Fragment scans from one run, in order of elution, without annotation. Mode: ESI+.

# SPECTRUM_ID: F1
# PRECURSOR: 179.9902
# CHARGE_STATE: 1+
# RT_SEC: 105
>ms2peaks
56.965 -> 7
84.081 -> 6
84.960 -> 22
108.044 -> 22
111.968 -> 7
134.060 -> 8
152.071 -> 18
156.974 -> 8
162.091 -> 11
174.985 -> 100

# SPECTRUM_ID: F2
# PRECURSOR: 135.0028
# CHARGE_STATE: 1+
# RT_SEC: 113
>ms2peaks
56.965 -> 17
84.960 -> 100
97.023 -> 6
102.015 -> 5
102.970 -> 22
111.020 -> 8
120.981 -> 9

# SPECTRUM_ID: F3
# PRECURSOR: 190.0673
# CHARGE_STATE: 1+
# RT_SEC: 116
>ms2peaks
56.965 -> 12
84.960 -> 100
102.970 -> 22
126.044 -> 8
139.051 -> 24
160.057 -> 7
161.065 -> 11
161.958 -> 19
163.028 -> 8
166.949 -> 10
168.054 -> 29
170.963 -> 11
175.955 -> 54
184.960 -> 25

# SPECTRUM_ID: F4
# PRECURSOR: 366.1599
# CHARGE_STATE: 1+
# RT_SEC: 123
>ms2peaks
90.977 -> 7
163.028 -> 6
189.044 -> 5
207.054 -> 10
233.070 -> 12
251.080 -> 7
277.095 -> 10
307.161 -> 4
321.120 -> 9
322.124 -> 3
343.880 -> 3
347.168 -> 29
348.170 -> 9
366.160 -> 100

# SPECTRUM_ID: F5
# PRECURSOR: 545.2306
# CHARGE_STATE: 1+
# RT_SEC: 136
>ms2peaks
243.120 -> 8
261.129 -> 16
267.120 -> 19
279.090 -> 5
301.071 -> 15
305.157 -> 21
349.183 -> 20
351.118 -> 6
375.199 -> 22
393.209 -> 18
395.141 -> 6
437.235 -> 51
483.196 -> 16
545.231 -> 100

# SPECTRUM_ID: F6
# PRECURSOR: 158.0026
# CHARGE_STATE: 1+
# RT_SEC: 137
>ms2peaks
55.935 -> 9
56.965 -> 4
78.997 -> 8
84.960 -> 6
97.008 -> 41
106.992 -> 42
112.076 -> 5
112.112 -> 6
125.002 -> 100
128.951 -> 12
135.945 -> 5
146.961 -> 8

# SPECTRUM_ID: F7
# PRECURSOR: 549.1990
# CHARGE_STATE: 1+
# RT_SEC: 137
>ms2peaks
89.060 -> 6
123.041 -> 13
197.078 -> 36
271.115 -> 100
272.185 -> 11
301.072 -> 89
301.104 -> 4
437.235 -> 17
531.206 -> 4

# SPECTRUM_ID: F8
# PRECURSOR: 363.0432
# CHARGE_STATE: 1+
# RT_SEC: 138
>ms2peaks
84.960 -> 8
180.044 -> 7
198.055 -> 5
208.039 -> 27
226.050 -> 11
232.928 -> 6
303.141 -> 20
305.157 -> 6
317.036 -> 7
335.048 -> 41
344.054 -> 5
353.059 -> 100
354.062 -> 8
363.043 -> 55

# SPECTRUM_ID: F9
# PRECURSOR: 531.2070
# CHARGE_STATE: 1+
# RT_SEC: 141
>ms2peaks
437.235 -> 100
438.239 -> 8
467.245 -> 12
531.208 -> 13

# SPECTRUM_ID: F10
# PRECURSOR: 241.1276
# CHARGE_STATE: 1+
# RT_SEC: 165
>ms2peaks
84.960 -> 11
89.060 -> 62
123.023 -> 15
131.063 -> 25
133.086 -> 12
144.071 -> 30
149.039 -> 13
166.084 -> 21
191.077 -> 10
193.065 -> 54
197.102 -> 14
219.081 -> 29
219.115 -> 41
241.128 -> 100

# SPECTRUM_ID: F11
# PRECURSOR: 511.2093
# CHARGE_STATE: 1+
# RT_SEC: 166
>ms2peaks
119.002 -> 2
163.028 -> 8
177.043 -> 2
189.043 -> 5
207.054 -> 12
221.069 -> 2
233.070 -> 13
247.086 -> 2
251.080 -> 7
277.095 -> 6
321.121 -> 2
409.174 -> 5
453.202 -> 2
511.211 -> 100

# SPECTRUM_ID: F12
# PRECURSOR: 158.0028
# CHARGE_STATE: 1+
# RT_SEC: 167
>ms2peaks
78.997 -> 8
97.008 -> 43
106.992 -> 45
125.002 -> 100

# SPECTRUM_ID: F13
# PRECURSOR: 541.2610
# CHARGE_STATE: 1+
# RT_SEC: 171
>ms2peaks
163.028 -> 1
189.043 -> 1
207.054 -> 1
233.070 -> 2
251.080 -> 1
277.094 -> 1
485.303 -> 1
541.262 -> 100

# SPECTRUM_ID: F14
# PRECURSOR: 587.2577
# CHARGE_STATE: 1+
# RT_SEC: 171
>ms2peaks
163.028 -> 18
189.043 -> 16
207.054 -> 32
233.070 -> 54
251.080 -> 27
259.085 -> 5
277.095 -> 45
303.110 -> 8
321.122 -> 14
347.137 -> 7
365.148 -> 5
497.226 -> 9
541.253 -> 100
542.256 -> 11

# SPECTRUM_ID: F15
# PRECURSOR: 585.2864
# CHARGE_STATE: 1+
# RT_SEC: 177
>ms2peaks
207.054 -> 1
233.070 -> 2
251.080 -> 1
277.095 -> 2
485.303 -> 2
585.289 -> 100

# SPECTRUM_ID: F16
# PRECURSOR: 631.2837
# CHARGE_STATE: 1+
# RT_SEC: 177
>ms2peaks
163.028 -> 29
189.043 -> 23
207.054 -> 53
233.070 -> 83
251.080 -> 42
259.085 -> 9
277.095 -> 62
303.111 -> 10
321.122 -> 24
347.138 -> 8
365.149 -> 12
541.252 -> 9
585.280 -> 100
586.283 -> 13

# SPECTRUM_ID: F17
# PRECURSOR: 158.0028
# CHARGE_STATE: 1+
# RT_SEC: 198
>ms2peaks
78.997 -> 8
97.008 -> 43
106.992 -> 44
125.002 -> 100

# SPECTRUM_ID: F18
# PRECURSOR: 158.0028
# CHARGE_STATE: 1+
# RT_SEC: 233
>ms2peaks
78.997 -> 8
97.008 -> 42
106.992 -> 43
125.002 -> 100

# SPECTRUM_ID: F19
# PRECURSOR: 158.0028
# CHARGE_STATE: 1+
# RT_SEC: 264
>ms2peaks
78.997 -> 7
97.008 -> 41
106.992 -> 41
125.002 -> 100

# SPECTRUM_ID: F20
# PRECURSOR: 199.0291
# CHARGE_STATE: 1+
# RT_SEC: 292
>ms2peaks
78.997 -> 4
97.008 -> 16
98.975 -> 9
106.992 -> 47
116.986 -> 11
125.002 -> 100
134.996 -> 11
158.003 -> 47
174.985 -> 25
176.013 -> 25

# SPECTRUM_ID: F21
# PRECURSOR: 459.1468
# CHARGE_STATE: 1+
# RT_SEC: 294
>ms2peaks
215.132 -> 12
228.969 -> 8
233.142 -> 16
267.126 -> 9
269.142 -> 23
285.137 -> 100
287.152 -> 24
303.147 -> 31
315.093 -> 24
333.104 -> 41
351.115 -> 12
377.094 -> 15
389.131 -> 9
395.105 -> 26

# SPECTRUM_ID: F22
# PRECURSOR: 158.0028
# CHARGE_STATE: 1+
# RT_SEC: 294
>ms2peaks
78.997 -> 8
97.008 -> 43
106.992 -> 45
125.002 -> 100

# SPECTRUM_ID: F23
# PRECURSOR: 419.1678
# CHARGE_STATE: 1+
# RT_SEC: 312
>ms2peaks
337.113 -> 4
355.125 -> 5
373.135 -> 48
374.138 -> 5
391.146 -> 100
392.149 -> 9
409.157 -> 12
414.162 -> 5

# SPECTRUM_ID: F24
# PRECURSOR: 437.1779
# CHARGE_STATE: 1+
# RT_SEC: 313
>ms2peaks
373.136 -> 19
391.146 -> 100
392.149 -> 10
396.152 -> 4
409.157 -> 13
414.163 -> 16
432.175 -> 5

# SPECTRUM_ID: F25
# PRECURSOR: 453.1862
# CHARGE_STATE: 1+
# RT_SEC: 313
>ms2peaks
57.070 -> 5
89.060 -> 7
171.138 -> 100
241.180 -> 10
453.188 -> 44

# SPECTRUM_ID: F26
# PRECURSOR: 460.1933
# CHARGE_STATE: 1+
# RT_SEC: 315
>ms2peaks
373.135 -> 20
391.146 -> 100
392.149 -> 8
396.151 -> 5
409.157 -> 10
414.162 -> 16

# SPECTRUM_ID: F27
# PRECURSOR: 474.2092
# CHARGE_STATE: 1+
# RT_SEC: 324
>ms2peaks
351.127 -> 4
387.151 -> 26
405.162 -> 100
406.165 -> 8
410.167 -> 5
423.172 -> 10
428.177 -> 14

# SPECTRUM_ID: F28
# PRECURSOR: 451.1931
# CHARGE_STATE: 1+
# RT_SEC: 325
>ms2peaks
387.151 -> 20
405.162 -> 100
406.165 -> 8
410.167 -> 4
423.173 -> 13
428.179 -> 14
446.191 -> 6

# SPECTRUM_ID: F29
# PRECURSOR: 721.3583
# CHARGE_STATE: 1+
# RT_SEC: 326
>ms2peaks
89.060 -> 8
232.979 -> 6
250.989 -> 8
387.151 -> 28
405.162 -> 100
406.166 -> 9
423.173 -> 12
583.347 -> 8
601.360 -> 15

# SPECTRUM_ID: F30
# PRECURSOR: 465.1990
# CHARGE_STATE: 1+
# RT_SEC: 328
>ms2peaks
401.157 -> 21
419.168 -> 100
420.171 -> 9
424.173 -> 14
442.184 -> 16

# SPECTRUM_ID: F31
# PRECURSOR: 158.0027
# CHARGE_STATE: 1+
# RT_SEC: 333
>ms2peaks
78.997 -> 8
97.008 -> 42
106.992 -> 43
125.002 -> 100

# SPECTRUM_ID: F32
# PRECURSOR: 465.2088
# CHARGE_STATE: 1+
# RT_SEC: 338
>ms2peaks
227.200 -> 4
383.156 -> 5
401.166 -> 41
419.176 -> 100
420.179 -> 9
424.179 -> 8
437.189 -> 10
442.193 -> 17
460.209 -> 4

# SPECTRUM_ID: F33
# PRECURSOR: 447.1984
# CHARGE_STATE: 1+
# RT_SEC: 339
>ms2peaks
365.143 -> 11
383.156 -> 16
392.162 -> 19
392.663 -> 6
401.167 -> 100
401.669 -> 8
402.170 -> 10
419.177 -> 98
420.181 -> 10
437.188 -> 10

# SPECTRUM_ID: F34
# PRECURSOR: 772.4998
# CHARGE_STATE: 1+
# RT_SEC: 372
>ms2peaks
57.070 -> 4
89.060 -> 13
133.086 -> 7
171.138 -> 100
172.141 -> 4
215.128 -> 40
259.153 -> 4
297.242 -> 32

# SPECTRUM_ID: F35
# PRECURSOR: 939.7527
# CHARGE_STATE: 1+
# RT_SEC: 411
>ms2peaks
321.210 -> 38
339.221 -> 100
340.224 -> 6
357.231 -> 76
358.234 -> 5
375.241 -> 6
639.487 -> 26

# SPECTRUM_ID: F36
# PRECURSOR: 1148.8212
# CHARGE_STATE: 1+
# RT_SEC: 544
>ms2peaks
89.060 -> 6
199.169 -> 26
227.201 -> 100
228.204 -> 5
255.231 -> 26

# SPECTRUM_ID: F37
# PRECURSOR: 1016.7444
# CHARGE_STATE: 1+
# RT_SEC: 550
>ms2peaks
199.169 -> 19
227.200 -> 100
228.204 -> 5
255.231 -> 18

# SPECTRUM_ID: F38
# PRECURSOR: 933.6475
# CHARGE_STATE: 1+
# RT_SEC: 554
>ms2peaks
59.050 -> 7
70.064 -> 5
153.021 -> 7
227.201 -> 10
228.204 -> 13
293.944 -> 7
326.701 -> 7
481.073 -> 8
933.642 -> 100

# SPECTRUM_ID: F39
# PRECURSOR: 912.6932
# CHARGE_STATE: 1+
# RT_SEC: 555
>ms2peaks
119.086 -> 4
171.138 -> 20
199.170 -> 14
227.201 -> 100
228.204 -> 16
255.232 -> 13
283.264 -> 17

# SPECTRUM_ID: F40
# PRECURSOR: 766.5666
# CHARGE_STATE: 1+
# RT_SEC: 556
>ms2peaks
171.137 -> 5
199.169 -> 12
227.201 -> 100
228.204 -> 8
255.232 -> 11
285.207 -> 7

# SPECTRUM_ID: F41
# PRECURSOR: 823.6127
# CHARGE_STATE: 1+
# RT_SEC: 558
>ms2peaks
199.170 -> 8
227.201 -> 100
228.204 -> 14
255.232 -> 10

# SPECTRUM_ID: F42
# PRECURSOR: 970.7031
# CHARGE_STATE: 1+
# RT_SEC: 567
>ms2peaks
67.055 -> 4
73.029 -> 4
87.044 -> 8
109.101 -> 4
199.133 -> 25
199.169 -> 6
215.128 -> 13
227.201 -> 100
228.205 -> 5
255.232 -> 23
283.263 -> 5

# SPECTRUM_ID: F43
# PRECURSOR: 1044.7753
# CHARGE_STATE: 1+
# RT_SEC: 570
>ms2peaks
57.070 -> 5
71.086 -> 4
89.060 -> 5
199.169 -> 43
227.201 -> 100
228.204 -> 5
255.232 -> 94
256.235 -> 6
283.263 -> 35

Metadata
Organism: Homo sapiens
Instrument: Q Exactive
Study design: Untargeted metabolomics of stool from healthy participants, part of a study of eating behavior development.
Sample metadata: material: stool; clinical group: healthy; extract: ethanol-water (9:1); method: C18 RP-UHPLC, Q Exactive, positive mode
Data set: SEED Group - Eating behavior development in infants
